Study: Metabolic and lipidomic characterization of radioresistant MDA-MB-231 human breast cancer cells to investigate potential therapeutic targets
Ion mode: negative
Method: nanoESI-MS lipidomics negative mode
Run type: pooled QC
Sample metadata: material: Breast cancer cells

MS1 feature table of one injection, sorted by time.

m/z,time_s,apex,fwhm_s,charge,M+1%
1067.2,13,3.0e3,4,-,-
1042.4,13,2.9e3,7,1,75
791.6,13,2.7e3,3,-,-
576.9,13,2.7e3,4,-,-
1069.5,13,2.6e3,6,-,-
1061.5,13,2.2e3,6,-,-
1088.0,13,2.2e3,6,-,-
1030.2,13,2.2e3,4,-,-
637.9,13,2.2e3,5,-,-
579.5,13,3.0e3,7,-,-
1038.6,13,2.9e3,5,-,-
1067.8,13,2.8e3,10,-,-
510.1,13,2.7e3,4,-,-
757.3,13,2.4e3,7,-,-
636.3,13,2.3e3,2,-,-
783.8,13,3.9e3,5,-,-
593.2,13,3.3e3,3,-,-
863.3,13,3.2e3,1,-,-
637.2,13,2.3e3,3,-,-
775.6,14,3.6e3,9,-,-
776.5,14,3.5e3,4,-,-
804.5,14,2.8e3,4,-,-
845.5,14,2.6e3,4,-,-
1013.4,14,2.4e3,9,-,-
578.1,14,5.9e3,7,-,-
608.6,14,5.3e3,2,-,-
785.0,14,4.3e3,1,-,-
550.1,14,3.8e3,4,-,-
600.1,14,3.5e3,9,-,-
551.2,14,3.3e3,8,-,-
1040.6,14,3.2e3,6,-,-
552.2,14,3.2e3,4,-,-
580.3,14,4.4e3,4,-,-
648.3,14,2.9e3,4,-,-
533.4,14,2.8e3,6,-,-
622.2,14,2.4e3,8,-,-
620.1,14,2.3e3,4,-,-
808.8,14,4.6e3,12,-,-
831.8,14,3.9e3,13,-,-
630.7,14,2.8e3,18,-,-
1064.2,14,2.7e3,5,-,-
589.7,14,3.9e3,4,-,-
524.2,14,2.5e3,1,-,-
1039.5,14,2.4e3,5,-,-
640.3,14,2.3e3,2,-,-
581.9,14,3.7e3,3,-,-
588.4,14,3.7e3,9,-,-
558.3,14,3.6e3,3,-,-
632.3,14,3.3e3,11,-,-
630.9,14,3.2e3,11,-,-
1066.1,14,2.5e3,2,-,-
1038.1,14,2.2e3,4,-,-
637.2,14,2.2e3,13,-,-
766.5,14,3.7e3,8,-,-
1042.8,14,2.2e3,2,-,-
716.7,14,2.2e3,4,-,-
590.4,14,5.0e3,2,-,-
557.0,14,4.4e3,9,-,-
552.1,14,3.3e3,10,-,-
805.3,14,3.2e3,14,-,-
624.2,14,2.9e3,3,1,62
889.5,14,2.4e3,7,1,89
1035.1,14,2.3e3,2,1,100
1060.0,14,2.2e3,6,-,-
783.9,15,3.7e3,6,-,-
789.9,15,3.1e3,3,-,-
580.5,15,3.0e3,1,-,-
776.2,15,2.9e3,3,-,-
745.7,15,2.4e3,8,-,-
570.2,15,2.4e3,4,-,-
1071.7,15,2.2e3,2,-,-
548.1,15,2.2e3,6,-,-
748.5,15,5.2e3,3,-,-
591.1,15,3.6e3,13,-,-
533.8,15,3.3e3,2,-,-
758.8,15,3.3e3,1,-,-
773.7,15,3.0e3,4,-,-
1090.6,15,2.3e3,6,1,79
805.1,15,2.2e3,3,-,-
911.6,15,2.2e3,2,-,-
595.2,15,6.0e3,11,-,-
616.0,15,5.8e3,11,1,61
608.1,15,5.7e3,7,-,-
748.6,15,4.6e3,6,-,-
550.1,15,3.9e3,4,-,-
887.1,15,3.4e3,3,-,-
819.7,15,3.3e3,2,1,50
599.0,15,2.6e3,11,-,-
635.1,15,2.3e3,5,-,-
761.5,15,5.4e3,4,-,-
560.2,15,3.9e3,5,-,-
806.2,15,3.0e3,5,-,-
549.0,15,2.5e3,6,-,-
838.3,15,2.4e3,3,-,-
1037.5,15,2.2e3,4,-,-
612.2,15,5.4e3,8,-,-
614.1,15,3.4e3,7,-,-
633.0,15,3.0e3,4,-,-
625.5,15,2.2e3,13,-,-
587.6,15,4.7e3,1,-,-
566.9,15,4.3e3,8,-,-
511.2,15,4.2e3,1,-,-
560.5,15,3.8e3,1,-,-
607.8,15,3.6e3,2,-,-
589.1,15,3.4e3,3,-,-
719.6,15,3.3e3,3,-,-
862.6,15,2.8e3,8,-,-
722.5,15,2.6e3,5,-,-
746.4,15,2.4e3,8,-,-
845.4,15,2.3e3,4,-,-
556.5,15,3.7e3,1,-,-
598.0,15,3.6e3,18,-,-
578.6,15,3.5e3,5,-,-
593.2,15,3.5e3,5,-,-
888.6,15,3.3e3,4,-,-
551.2,15,3.1e3,5,-,-
639.9,15,2.7e3,11,-,-
559.3,15,5.5e3,4,-,-
594.8,15,5.4e3,2,-,-
590.1,15,4.6e3,11,-,-
750.5,15,3.0e3,6,-,-
883.5,15,2.8e3,3,-,-
511.0,16,4.9e3,11,1,50
719.5,16,3.4e3,4,-,-
1062.8,16,2.8e3,9,1,92
630.1,16,2.6e3,7,-,-
1087.6,16,2.4e3,10,-,-
718.6,16,4.3e3,1,-,-
888.6,16,3.2e3,5,-,-
575.7,16,3.1e3,5,-,-
553.1,16,2.6e3,10,-,-
766.7,16,2.5e3,3,-,-
871.4,16,2.5e3,3,1,65
540.4,16,2.5e3,1,-,-
862.5,16,2.3e3,5,-,-
596.5,16,4.8e3,1,-,-
612.3,16,4.5e3,1,-,-
606.9,16,4.5e3,11,-,-
835.5,16,4.4e3,7,1,79
558.4,16,4.4e3,6,-,-
835.1,16,3.2e3,2,-,-
579.9,16,3.2e3,1,-,-
792.4,16,2.9e3,6,1,56
774.5,16,2.9e3,13,-,-
634.7,16,2.5e3,15,-,-
716.5,16,2.4e3,16,-,-
721.9,16,2.3e3,1,-,-
539.0,16,5.9e3,21,-,-
885.2,16,4.4e3,1,-,-
556.9,16,4.4e3,14,-,-
758.1,16,4.4e3,5,-,-
832.5,16,4.1e3,2,1,55
630.7,16,3.2e3,11,-,-
791.6,16,2.2e3,1,-,-
592.2,16,4.6e3,6,-,-
577.2,16,3.0e3,5,-,-
589.4,16,2.8e3,3,-,-
620.2,16,2.8e3,7,-,-
775.8,16,2.5e3,2,-,-
789.5,16,5.6e3,5,-,-
808.2,16,5.3e3,2,-,-
616.3,16,5.1e3,2,-,-
784.9,16,3.5e3,3,-,-
1065.7,16,2.8e3,8,-,-
838.5,16,2.2e3,6,-,-
886.6,16,5.4e3,2,-,-
791.4,16,2.9e3,9,-,-
844.4,16,2.9e3,9,-,-
508.1,16,2.3e3,7,-,-
1036.2,16,2.2e3,3,-,-
863.6,16,5.0e3,3,-,-
567.9,16,4.2e3,2,-,-
606.3,16,3.9e3,6,-,-
749.5,16,2.8e3,2,-,-
883.5,16,2.4e3,6,-,-
1038.8,16,2.2e3,6,-,-
558.1,17,4.5e3,13,-,-
819.4,17,3.7e3,7,1,44
540.1,17,3.4e3,10,-,-
597.2,17,3.3e3,5,-,-
818.1,17,2.8e3,1,-,-
812.5,17,2.7e3,7,-,-
1069.0,17,2.3e3,3,1,89
1014.4,17,2.2e3,6,-,-
587.9,17,5.5e3,14,-,-
611.5,17,4.3e3,1,-,-
806.8,17,4.2e3,9,-,-
581.7,17,2.7e3,4,-,-
532.8,17,2.5e3,11,-,-
1059.8,17,2.3e3,3,-,-
746.9,17,2.2e3,2,-,-
835.6,17,5.1e3,5,-,-
790.5,17,4.3e3,4,-,-
757.7,17,4.2e3,4,-,-
750.6,17,3.2e3,7,-,-
1064.5,17,2.9e3,6,1,95
744.6,17,2.9e3,6,-,-
832.8,17,2.8e3,16,-,-
766.7,17,2.4e3,1,-,-
578.2,17,5.5e3,3,-,-
